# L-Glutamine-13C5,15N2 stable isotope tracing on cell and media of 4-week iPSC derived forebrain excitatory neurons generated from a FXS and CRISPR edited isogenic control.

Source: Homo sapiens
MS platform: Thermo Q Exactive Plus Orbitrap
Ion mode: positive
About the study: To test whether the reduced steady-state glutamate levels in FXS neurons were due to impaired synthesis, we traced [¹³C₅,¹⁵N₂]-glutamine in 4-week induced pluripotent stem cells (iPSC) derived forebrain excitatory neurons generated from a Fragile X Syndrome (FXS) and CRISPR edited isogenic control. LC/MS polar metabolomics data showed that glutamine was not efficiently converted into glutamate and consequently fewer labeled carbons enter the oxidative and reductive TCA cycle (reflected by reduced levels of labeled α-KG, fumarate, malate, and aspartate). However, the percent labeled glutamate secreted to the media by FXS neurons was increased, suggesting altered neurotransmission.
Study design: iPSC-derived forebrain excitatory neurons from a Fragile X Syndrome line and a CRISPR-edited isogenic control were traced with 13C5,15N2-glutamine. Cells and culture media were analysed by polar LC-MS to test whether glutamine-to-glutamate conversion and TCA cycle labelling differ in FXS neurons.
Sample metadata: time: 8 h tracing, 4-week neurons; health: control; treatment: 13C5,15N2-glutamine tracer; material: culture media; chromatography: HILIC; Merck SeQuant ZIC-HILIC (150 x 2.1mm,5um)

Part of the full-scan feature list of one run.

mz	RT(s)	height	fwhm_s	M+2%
550.628	247	6.5e4	30	-
239.128	247	4.3e4	35	-
190.144	247	4.1e4	9	-
88.022	249	4.4e5	7	-
335.106	249	1.6e5	35	-
453.343	249	6.8e4	53	-
112.040	249	6.1e4	63	-
177.113	249	6.0e4	36	-
232.170	249	5.1e4	19	-
91.026	249	4.5e4	14	-
194.154	249	4.1e4	16	-
156.150	249	4.1e4	30	-
305.133	249	3.9e4	13	-
324.217	249	3.6e4	19	-
186.149	249	3.6e4	6	-
416.373	250	1.8e5	81	-
278.248	250	1.2e5	84	-
286.064	250	9.0e4	45	-
265.085	250	7.4e4	46	-
200.128	250	6.2e4	55	-
436.342	250	5.9e4	52	-
311.269	250	4.9e4	27	-
189.123	250	4.9e4	9	-
83.049	250	3.4e4	12	-
206.067	251	6.0e4	78	-
290.269	251	5.2e4	43	-
133.076	251	4.3e4	23	-
216.160	251	4.3e4	12	-
212.165	251	4.1e4	30	-
376.305	251	4.0e4	29	-
220.129	253	3.9e5	20	-
138.034	253	1.1e5	26	-
138.103	253	7.0e4	32	-
117.066	253	7.0e4	40	-
212.128	253	5.3e4	6	-
184.133	253	5.2e4	17	-
135.030	253	4.7e4	17	-
106.066	253	4.6e4	55	-
115.123	254	6.4e5	33	-
264.082	254	5.7e5	48	-
88.113	254	3.8e5	68	-
213.123	254	1.3e5	87	-
156.102	254	1.1e5	64	-
124.076	254	9.8e4	66	-
153.077	254	6.2e4	51	-
309.227	254	6.0e4	45	-
453.188	254	5.8e4	27	-
175.054	254	4.5e4	17	-
213.094	254	4.1e4	26	-
184.108	254	3.3e4	12	-
216.232	256	1.8e5	88	-
162.113	256	6.8e4	48	-
153.066	256	6.3e4	82	-
236.164	256	4.9e4	13	-
140.126	256	4.9e4	35	-
165.102	256	4.6e4	65	-
150.066	256	4.0e4	10	-
165.077	256	4.0e4	13	-
251.070	257	3.1e5	30	-
120.102	257	2.2e5	56	-
368.425	257	1.6e5	71	-
109.076	257	1.6e5	46	-
99.092	257	1.4e5	36	-
166.050	257	1.1e5	22	-
289.162	257	9.5e4	13	-
398.232	257	8.4e4	59	-
84.056	257	6.2e4	51	-
326.280	257	6.2e4	36	-
173.129	257	5.5e4	25	-
260.149	257	5.0e4	23	-
121.076	257	4.8e4	10	-
178.036	257	4.5e4	19	-
123.117	257	4.5e4	16	-
166.123	257	3.7e4	19	-
160.901	257	3.2e4	12	-
134.118	259	6.5e5	26	-
74.061	259	6.2e5	12	-
149.092	259	1.5e5	25	-
132.066	259	1.2e5	40	-
267.077	259	8.0e4	39	-
198.128	259	6.9e4	59	-
191.179	259	5.8e4	81	-
245.149	259	4.5e4	43	-
220.129	260	5.2e5	23	-
220.127	260	4.8e5	33	-
483.193	260	1.8e5	30	-
180.102	260	1.7e5	36	-
475.169	260	8.9e4	49	-
242.112	260	7.2e4	23	-
273.051	260	6.9e4	23	-
312.105	260	5.8e4	19	-
186.222	260	5.3e4	67	-
103.076	260	5.3e4	13	-
242.284	260	4.0e4	12	-
133.097	260	3.7e4	12	-
207.124	260	3.5e4	12	-
148.039	260	3.1e4	13	-
280.056	262	1.3e5	36	-
505.175	262	1.3e5	29	-
220.153	262	7.3e4	33	-
252.073	262	3.9e4	19	-
240.171	262	3.7e4	20	-
89.060	262	3.3e4	13	-
226.053	263	2.7e5	25	-
220.095	263	1.9e5	23	-
159.077	263	9.7e4	22	-
220.136	263	9.3e4	26	-
346.073	263	9.0e4	32	-
220.223	263	7.4e4	42	-
370.046	263	6.3e4	46	-
258.243	263	4.8e4	13	-
290.123	264	2.4e5	33	-
461.211	264	2.3e5	26	-
369.149	264	1.8e5	39	-
137.059	264	1.7e5	17	-
188.038	264	9.8e4	17	-
365.207	264	8.4e4	29	-
447.214	264	6.0e4	29	-
469.196	264	5.7e4	9	-
178.053	264	5.5e4	26	-
492.272	264	5.0e4	23	-
133.105	264	4.7e4	13	-
126.128	264	4.2e4	7	-
324.091	266	2.5e5	38	-
246.114	266	1.8e5	38	-
98.024	266	1.2e5	19	-
116.034	266	9.7e4	20	-
72.045	266	9.1e4	48	-
227.085	266	7.7e4	39	-
323.095	266	7.2e4	30	-
131.082	266	6.8e4	45	-
283.114	266	6.6e4	35	-
167.154	266	5.6e4	32	-
146.060	266	4.7e4	9	-
154.134	266	4.3e4	23	-
195.113	266	4.2e4	17	-
223.169	266	4.1e4	22	-
90.055	267	6.8e5	29	-
245.095	267	5.4e5	33	-
221.116	267	3.5e5	33	-
174.113	267	1.2e5	46	-
275.075	267	1.1e5	23	-
265.176	267	9.7e4	23	-
170.096	267	9.5e4	45	-
375.098	267	9.4e4	14	-
328.139	267	6.6e4	38	-
261.134	267	6.1e4	32	-
234.185	267	5.6e4	10	-
87.045	267	5.4e4	43	-
298.095	267	4.3e4	32	-
532.439	267	3.9e4	9	-
252.159	267	3.6e4	12	-
405.199	269	7.1e4	56	-
237.163	269	4.6e4	13	-
446.033	269	4.2e4	10	-
227.057	269	4.0e4	17	-
181.109	269	3.9e4	10	-
160.097	270	1.3e5	51	-
284.331	270	1.3e5	84	-
136.048	270	9.0e4	12	-
151.087	270	8.6e4	81	-
187.144	270	6.7e4	53	-
220.089	270	5.9e4	39	-
159.100	270	5.8e4	26	-
220.132	272	2.4e5	45	-
120.066	272	1.2e5	53	-
97.040	272	9.8e4	94	-
354.120	272	6.8e4	36	-
87.064	272	4.4e4	13	-
225.196	272	4.2e4	32	-
232.170	272	3.7e4	9	-
115.123	273	5.9e5	17	-
210.134	273	4.8e5	25	-
258.074	273	4.2e5	43	-
220.145	273	3.6e5	30	-
212.103	273	2.4e5	40	-
128.082	273	1.4e5	45	-
127.050	273	6.8e4	66	-
201.160	273	6.3e4	26	-
560.471	273	5.8e4	55	-
196.097	273	5.2e4	38	-
154.990	273	5.1e4	19	-
236.164	273	5.1e4	27	-
245.149	273	3.9e4	12	-
244.098	275	5.1e5	33	-
146.118	275	2.0e5	32	-
105.045	275	1.4e5	94	-
593.134	275	8.4e4	20	-
424.051	275	7.1e4	26	-
128.144	275	7.0e4	72	-
97.992	275	6.6e4	26	-
286.958	275	6.2e4	22	-
139.123	276	5.7e5	101	-
221.149	276	4.2e5	29	-
96.081	276	3.7e5	69	-
423.206	276	1.5e5	17	-
340.259	276	9.1e4	82	-
158.165	276	7.8e4	43	-
328.296	276	7.1e4	76	-
72.045	276	6.9e4	37	-
